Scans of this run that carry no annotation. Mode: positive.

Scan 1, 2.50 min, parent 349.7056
strong (>30%): 312.1971 244.1253 217.1149 172.1309 171.1115 143.1142
medium (5-30%): 318.1620 318.1404 318.0928 307.2393 300.1399 262.1513 245.1727 240.0904 220.1402 214.1131 211.1268 204.1382 183.1422 168.0719 140.0658 102.0482

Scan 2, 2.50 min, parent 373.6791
strong (>30%): 244.1620
medium (5-30%): 357.1330 352.1995 340.1106 340.0832 313.0618 300.0975 282.0877 259.0794 245.1703 239.0470 227.9646 226.1501 217.1328 200.1427 167.0750 148.0546
weak (<5%): 261.0999

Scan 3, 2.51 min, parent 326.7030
strong (>30%): 244.1295 227.0964 185.1659
medium (5-30%): 310.1565 285.2851 277.1649 269.1618 249.1333 245.1374 237.1193 228.1055 221.1345 213.1586 205.0307 197.1260 196.0900 186.1655 185.1396 169.1359 147.0768 130.0454 86.0952

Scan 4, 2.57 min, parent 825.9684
strong (>30%): 825.9621
medium (5-30%): 789.9619 693.9346 691.9981 643.7953 587.1041 582.9373 581.9296 565.9573 561.9712 469.9135 449.9211 435.0725 373.1395 354.9564 339.8930 337.8917 335.9126 265.8795 261.8985 246.8780 216.9686

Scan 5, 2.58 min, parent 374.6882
strong (>30%): 244.1656 233.0947 217.1304 167.0810
medium (5-30%): 340.1381 267.1035 262.0892 245.1771 245.1474 243.0805 218.1391 215.0903 186.0833 185.0937 181.0932 168.0801 167.0390 165.1339 147.1097 130.0928 129.0949 87.0443

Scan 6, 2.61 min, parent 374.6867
strong (>30%): 261.0914 244.1641 167.0799
medium (5-30%): 345.1640 340.1360 334.2047 315.1682 303.0535 246.1630 245.1232 244.0847 243.0795 234.0916 233.0999 227.1619 226.1601 217.1504 217.1235 215.0864 185.0991 163.1459 102.0435

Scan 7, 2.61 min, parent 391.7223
strong (>30%): 200.1402 147.0749
medium (5-30%): 369.9901 330.0667 308.1994 307.1205 266.1569 248.1169 246.1252 231.0063 229.1436 228.1275 224.9938 223.1553 212.0994 211.1546 201.1542 195.0960 183.1486 155.1112 149.0207 133.0585

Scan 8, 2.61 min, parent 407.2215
strong (>30%): 318.1594 217.1158
medium (5-30%): 398.2184 388.2200 366.1750 322.1414 312.1895 286.1483 259.0998 242.1162 241.1071 235.0727 219.1375 212.1486 211.1516 199.1098 195.0948 187.1020 187.0751 183.1537 147.0786 129.1012

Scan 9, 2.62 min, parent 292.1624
strong (>30%): 233.1259
medium (5-30%): 248.1187 236.2091 233.0741 210.1697 183.1493 149.0579 101.0508
weak (<5%): 251.1406

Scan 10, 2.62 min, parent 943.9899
strong (>30%): 943.9973
medium (5-30%): 906.9007 894.0965 844.4211 730.4479 692.0739 682.2730 652.6511 641.2615 609.1763 604.3405 563.9737 522.2992 506.7614 477.2769 448.9736 424.1892 421.0275 337.0638 322.2124 245.0391 233.1305

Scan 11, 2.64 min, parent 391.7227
strong (>30%): 200.1381 147.0766
medium (5-30%): 329.2199 320.0034 308.2031 279.1540 249.1349 248.1191 229.1470 228.1313 211.1447 201.1419 183.1483 183.1144 130.0545 130.0318
weak (<5%): 348.1780 294.1791 194.1172 181.0849 137.0741 125.0945

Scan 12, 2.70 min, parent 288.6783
strong (>30%): 251.1499 223.1547 116.0694 110.0699
medium (5-30%): 271.1389 252.1461 211.1465 179.1429 178.1340 138.0656 128.0859 117.0736 111.0721 87.1021
weak (<5%): 249.1379 224.1573 224.1347 223.1231 166.0398 95.9287

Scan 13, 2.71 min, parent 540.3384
strong (>30%): 427.2558 211.1487 183.1491
medium (5-30%): 429.2569 428.2591 428.2300 421.2832 421.2045 406.0887 340.0860 338.9333 337.0995 331.2533 330.2001 252.0749 234.1055 179.1211 171.0642 167.1168 133.0647 120.0781 86.0937

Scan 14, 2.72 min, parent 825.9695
strong (>30%): 825.9634
medium (5-30%): 693.9594 581.9315 527.2744 409.9013 391.9555 382.1773 355.9097 332.2129 326.1732 309.1481 297.9405 267.1139 263.8964 262.9605 247.8974 236.9534 225.1038
weak (<5%): 577.2722 449.9235 266.8954 228.9186

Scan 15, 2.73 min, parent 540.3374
strong (>30%): 540.3388 427.2563
medium (5-30%): 526.1885 510.4997 438.1188 428.2537 427.1751 422.2868 365.2216 331.2109 330.1997 330.1148 291.8092 270.1449 250.9102 249.0933 211.1416 211.1256 183.1469 183.0806 129.0965 99.0620

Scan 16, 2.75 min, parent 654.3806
strong (>30%): 654.3809 428.2543 427.2574
medium (5-30%): 631.8181 556.2698 429.2708 429.2393 429.2178 427.1752 423.1787 405.7369 331.1503 330.2000 308.2026 244.1322 229.1459 228.1315 211.1391 201.1437 200.1289 183.1497 98.0525

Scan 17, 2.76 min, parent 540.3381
strong (>30%): 540.3354
medium (5-30%): 537.1137 507.5197 480.9737 429.2630 428.2544 427.2601 377.9184 368.9730 339.9478 330.1913 308.1919 295.1520 287.1153 278.1511 252.1396 211.1420 195.1183 183.1481 183.0837 126.0484 95.0258

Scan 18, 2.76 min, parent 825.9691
strong (>30%): 825.9630
medium (5-30%): 749.3882 693.9741 693.8458 583.9227 576.3566 561.9144 467.9181 449.9346 449.9084 412.1570 339.9453 337.9080 335.9075 318.8830 282.8960 268.9405 263.9114 251.1321 245.8875 238.9719 226.0822

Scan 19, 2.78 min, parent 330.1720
strong (>30%): 301.0813 283.0766 246.1137 245.1179 214.1253 200.1374 195.1073 185.1468 171.1133 169.0973 148.0572 119.9436 116.0741
medium (5-30%): 319.0909 261.1461 251.1441 246.1377 245.0903 232.0739 179.0926 102.0505 84.0421

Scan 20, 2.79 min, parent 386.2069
strong (>30%): 386.2069 345.0544 316.1893 271.1380 243.1508 203.1020 201.1244 197.1350 183.1485 120.0754 106.0507
medium (5-30%): 378.2259 311.1865 246.1175 214.1291 213.1475 167.0822 130.0811 116.0696 115.0858 101.1072 96.0794

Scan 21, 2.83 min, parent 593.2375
strong (>30%): 593.2382
medium (5-30%): 529.2337 412.1453 351.2146 349.0496 334.2279 332.1700 332.1362 304.0791 302.1775 284.1504 279.9915 277.1472 270.1591 267.1340 251.1334 232.0158 217.1378 198.1365 177.0828 141.0518 136.0667

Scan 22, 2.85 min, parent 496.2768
strong (>30%): 496.2694 379.2002 352.2050 351.2025 266.1132 251.1541 183.1484
medium (5-30%): 478.2664 472.2215 451.2686 396.2817 380.2008 345.1816 328.2249 272.1520 270.9456 249.1461 229.0811 183.0759 120.0783 116.0740 101.0742

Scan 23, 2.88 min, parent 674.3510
strong (>30%): 655.4134 546.2762 528.2731 527.2942 527.2662 470.2516 430.2339 430.1103 400.1595 394.3233 394.2268 393.2841 330.1756 303.0867 278.1310 245.1114 244.1294 226.1225 214.1038 213.1054 212.0881 101.0764

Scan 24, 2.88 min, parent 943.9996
strong (>30%): 943.9904
medium (5-30%): 901.8041 814.3215 778.7964 767.9852 738.2867 734.2728 682.3480 675.3794 644.3413 586.3352 565.9565 551.0580 550.1038 526.4798 430.2548 423.1291 410.1079 347.1835 317.0392 312.1298 297.0142

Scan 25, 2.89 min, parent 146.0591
strong (>30%): 146.0572 118.0653
medium (5-30%): 98.9871

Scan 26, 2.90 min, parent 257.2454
strong (>30%): 257.2457
medium (5-30%): 241.0184 239.0657 238.2266 229.0345 197.0672 187.1708 127.1129 127.0782 120.0789 97.1018

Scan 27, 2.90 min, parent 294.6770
strong (>30%): 263.1492 116.0718
medium (5-30%): 293.1348 264.1177 249.0029 235.1555 183.1420 122.0672 96.0611
weak (<5%): 293.1750 133.0986

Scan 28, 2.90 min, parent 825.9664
strong (>30%): 825.9734
medium (5-30%): 695.7958 693.9431 693.7477 583.9304 581.9292 561.9455 467.9157 379.0045 363.6639 357.9146 325.1702 313.1528 313.1215 275.1202 274.8885 272.1304 263.9037 261.8873 246.8891 245.8879 244.1278

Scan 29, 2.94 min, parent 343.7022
strong (>30%): 229.1535
medium (5-30%): 311.1790 230.1590 214.1287 197.1016 186.1331 169.1057
weak (<5%): 312.1812 215.1318

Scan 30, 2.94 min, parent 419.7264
strong (>30%): 230.1113
medium (5-30%): 400.2049 399.2050 366.2169 365.2197 353.6858 337.2202 252.1320 245.1263 240.1656 231.1123 217.1373 183.1486 155.0821
weak (<5%): 418.1799 338.2148 256.1358 246.1231 245.1682 232.1187 213.0808 161.0928

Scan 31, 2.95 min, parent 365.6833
strong (>30%): 244.1630 243.0845 167.0810
medium (5-30%): 354.9801 330.1462 304.0565 294.1374 293.0769 247.0852 245.1268 234.0934 230.1162 229.1518 226.1539 217.1344 215.0823 199.1060 174.1247 168.0808 147.1100 130.0881 120.0825

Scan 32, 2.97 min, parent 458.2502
strong (>30%): 458.2560 430.2513 427.2783 384.2276 372.1976 290.0703 268.9982 266.0927 265.1561 263.1432 251.1242 247.1387 244.1358 234.1198 217.1349 211.1750 200.0979 173.0815 115.9562 107.0481 101.0544 99.9919

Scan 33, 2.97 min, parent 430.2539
strong (>30%): 359.2051 245.1265 230.1123 217.1314
medium (5-30%): 427.1710 388.1141 360.2148 343.1789 334.1302 329.1632 323.0048 313.1378 272.1350 246.1212 243.1260 242.1295 231.1184 216.1243 213.0828 136.0724 123.1108 91.0496

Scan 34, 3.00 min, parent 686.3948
strong (>30%): 686.3918 428.2127
medium (5-30%): 650.2586 644.3474 628.3072 599.3735 527.2780 505.2137 497.2982 483.2593 450.2379 429.2108 397.1596 395.2261 285.1703 245.0960 236.1210 205.1124 195.1086 183.1550 155.0924 121.0784

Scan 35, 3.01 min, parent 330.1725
strong (>30%): 298.1504 245.1282 217.1355 169.0980 141.1022 118.0875
medium (5-30%): 324.1670 316.1673 315.1491 270.1599 229.1149 228.1076 227.0977 193.1130 184.1157 170.1068 170.0811 152.0950 142.1098 120.0807 119.0841 102.0566

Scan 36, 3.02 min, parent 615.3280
strong (>30%): 578.1480 577.3090 555.3130 474.2099 430.1972 357.1875 341.1779 340.1588 266.1253 249.1246 211.1470 201.1224 173.1303 147.0763
medium (5-30%): 581.3457 573.2947 515.7084 435.2339 352.2129 334.1430 181.0991 170.0664

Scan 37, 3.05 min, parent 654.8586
strong (>30%): 652.4039 652.2626 635.3474 453.2556 427.2508 407.2115 357.1879 349.1679 344.1847 340.1641 331.1637 314.1270 312.1664 244.1229 231.1028 227.1067 226.1177 224.1468 200.1405 197.1269 183.1486 101.0730

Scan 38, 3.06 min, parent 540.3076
strong (>30%): 228.1327 215.1376 200.1368
medium (5-30%): 428.2579 427.2519 409.2488 340.1620 316.1821 308.1949 229.1374 226.1180 211.1418 201.1398 195.1140 183.1489 173.1262
weak (<5%): 537.3037 453.2333 312.1905 294.1806 216.1395 141.0997

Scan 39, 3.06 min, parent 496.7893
strong (>30%): 427.2511 120.0655
medium (5-30%): 494.7647 494.2495 487.7876 453.2403 342.1661 341.2293 340.1652 330.1907 312.1742 266.1565 227.1093 226.1114 223.1226 211.1414 201.1194 184.1536 181.0973 165.1346 121.0720 118.0837

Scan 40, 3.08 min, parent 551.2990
strong (>30%): 326.2069 201.1214 200.1392 173.1255
medium (5-30%): 551.2984 500.3381 462.2501 451.2414 449.2321 428.2511 427.2576 406.1529 327.2059 325.1806 270.1736 229.1491 228.1308 215.1382 198.0857 183.1100 156.0785 110.0674

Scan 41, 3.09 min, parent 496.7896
strong (>30%): 455.2422 453.2496 428.2577 427.2571 342.1689 323.1316 278.1173 255.1297 226.1176 211.1396 182.0600 169.1313 121.0730 120.0688 86.0971
medium (5-30%): 385.9452 341.1759 313.1581 313.1147 291.1253 274.1299 166.0844

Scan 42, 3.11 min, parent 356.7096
strong (>30%): 230.1572 229.1552
medium (5-30%): 342.2480 339.2420 337.1962 336.2218 300.1739 293.1683 245.1259 242.1375 240.1450 231.1281 223.1147 216.1310 198.1194 197.1008 187.1309 183.1231 181.0960 166.0944 132.1017 123.1192

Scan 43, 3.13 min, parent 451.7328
strong (>30%): 440.2441 350.1371 229.1530 212.1045
medium (5-30%): 447.1847 443.2260 436.2198 435.2225 351.1374 332.1195 309.1400 245.1265 239.1384 236.1111 235.1072 230.1547 207.1118 203.1226 201.1198 167.0794 120.0806 86.0926

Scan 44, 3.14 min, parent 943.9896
strong (>30%): 943.9919 940.4062
medium (5-30%): 942.4335 941.4025 739.7264 677.3123 644.3001 638.2200 595.3015 586.2401 526.2613 382.1177 381.1740 379.1403 338.1507 326.1261 273.1919 249.1115 244.1306 229.1551 195.1029 168.9777

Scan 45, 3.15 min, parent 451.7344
strong (>30%): 229.1533
medium (5-30%): 447.1814 440.2525 435.2301 350.1353 332.1245 309.1445 235.1058 230.1557 217.0937 212.1019 207.1084 184.1079 167.0791 121.0839 120.0799
weak (<5%): 443.2223 441.2520 351.1468 183.1472 162.0901 86.0954

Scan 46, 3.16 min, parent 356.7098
strong (>30%): 229.1550
medium (5-30%): 327.2312 278.0778 245.1303 240.1488 230.1554 224.1146 212.1790 204.2359 197.1030 183.1462 182.0554 171.1479 163.0735 160.1173

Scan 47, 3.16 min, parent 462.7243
strong (>30%): 245.1096 235.1061
medium (5-30%): 441.2230 435.2088 431.2291 429.2795 376.1453 373.1650 372.1360 365.1662 351.1450 348.1497 338.2205 281.1036 279.1120 251.1306 245.0693 232.1128 207.1145 201.1189 147.1013 136.1094

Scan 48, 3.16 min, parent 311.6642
strong (>30%): 263.1323 245.1305 116.0698
medium (5-30%): 277.1295 255.0228 246.1212 246.0327 245.0798 236.1441 235.1418 226.1150 217.1329 156.0818 137.0737 136.0755 120.0780 117.0715
weak (<5%): 310.1288 265.1028 264.1405 249.1834 198.8554

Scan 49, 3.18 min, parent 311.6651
strong (>30%): 263.1345 245.1297 217.1298 120.0800 116.0712
medium (5-30%): 279.2325 264.1402 261.1187 253.0939 246.1330 236.1505 235.1423 230.1445 218.1340 213.1569 196.9769 174.1256 136.0787 131.0528 126.0533 117.0745 86.0904

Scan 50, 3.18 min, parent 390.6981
strong (>30%): 382.1605 227.1889 227.1033 171.1128 143.1172
medium (5-30%): 389.1399 379.1164 366.1106 366.0624 323.2103 285.1118 279.1759 261.1684 243.1369 233.1349 229.0786 219.0743 211.1409 199.1048 194.0983 183.1117 171.0934

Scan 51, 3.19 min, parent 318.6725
strong (>30%): 116.0686
medium (5-30%): 317.1039 297.1299 279.1271 263.1650 262.1514 261.1585 261.1183 239.1239 176.0147 120.0757 94.0725
weak (<5%): 261.9062

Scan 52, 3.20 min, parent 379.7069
strong (>30%): 171.1142 118.0864
medium (5-30%): 355.1945 345.1917 344.1798 342.1822 268.1642 247.1232 246.1279 245.1297 233.1647 229.1158 227.0982 217.1310 199.1085 197.0913 169.0965 143.1162 120.0783 102.0527 100.0797 86.0906

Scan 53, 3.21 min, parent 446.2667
strong (>30%): 326.2064 229.1556 226.1251
medium (5-30%): 444.1590 422.2443 391.2276 363.0468 343.2148 341.1377 327.2082 321.0437 314.2081 300.0461 252.0957 243.1097 231.1478 212.1427 205.0941 202.1216 181.0647 129.1009 86.0934

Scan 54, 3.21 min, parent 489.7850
strong (>30%): 326.2048 229.1526 173.1288
medium (5-30%): 453.2453 425.2466 340.1595 327.2068 226.1184 201.1187 199.0915 198.1161
weak (<5%): 454.2368 439.2914 437.2061 426.2668 357.1965 356.1883 341.1758 278.1159 226.0784 169.1356 81.0487

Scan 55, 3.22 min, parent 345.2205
strong (>30%): 251.1499 229.1542 223.1548
medium (5-30%): 230.1573 178.1330 116.0697 110.0700
weak (<5%): 330.1972 261.1390 234.1240 231.1549 224.1594 206.1338 138.0680 137.0770 117.0716 86.0958

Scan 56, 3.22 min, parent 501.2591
strong (>30%): 230.1136
medium (5-30%): 365.2157 337.2249 233.1246 231.1160 213.0847 201.1239 173.1256
weak (<5%): 408.1903 326.2056 252.1340 251.1337 217.1332 215.1344 183.1478 155.0798

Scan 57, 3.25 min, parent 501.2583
strong (>30%): 230.1124
medium (5-30%): 348.1910 326.2033 261.1259 245.1260 231.1173 217.1337 215.1379 213.0851 201.1220 195.1123 183.1458 173.1297
weak (<5%): 453.2470 301.1864 252.1303 235.0981 229.1462 226.1200 226.0793 211.1462 155.0782

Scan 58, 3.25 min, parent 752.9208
strong (>30%): 654.3617 653.3618 340.1611 215.1396
medium (5-30%): 655.3787 638.3552 636.3425 635.3486 545.2921 540.2822 537.3003 453.2406 426.2663 425.2525 409.2438 331.1590 316.1900 294.1812 226.1196 216.1375 198.1217 195.1143

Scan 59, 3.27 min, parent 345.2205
strong (>30%): 251.1488 229.1531
medium (5-30%): 252.1546 230.1549 223.1530 183.1459 178.1323 110.0698
weak (<5%): 280.1757 224.1542 116.0720

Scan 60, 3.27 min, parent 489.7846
strong (>30%): 340.1612 326.2050 229.1545 173.1287
medium (5-30%): 454.2347 453.2384 437.2129 426.2648 408.2343 382.1695 327.2134 263.1432 243.1111 230.1608 226.1169 202.1241 201.1203 198.1173
weak (<5%): 454.2859 425.2400 390.1896 203.0508

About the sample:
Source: Staphylococcus aureus
MS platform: maXis
Preparation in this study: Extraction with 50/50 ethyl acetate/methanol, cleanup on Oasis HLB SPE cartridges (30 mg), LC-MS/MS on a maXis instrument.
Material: bacterial isolate extract
Clinical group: atopic dermatitis
Extract: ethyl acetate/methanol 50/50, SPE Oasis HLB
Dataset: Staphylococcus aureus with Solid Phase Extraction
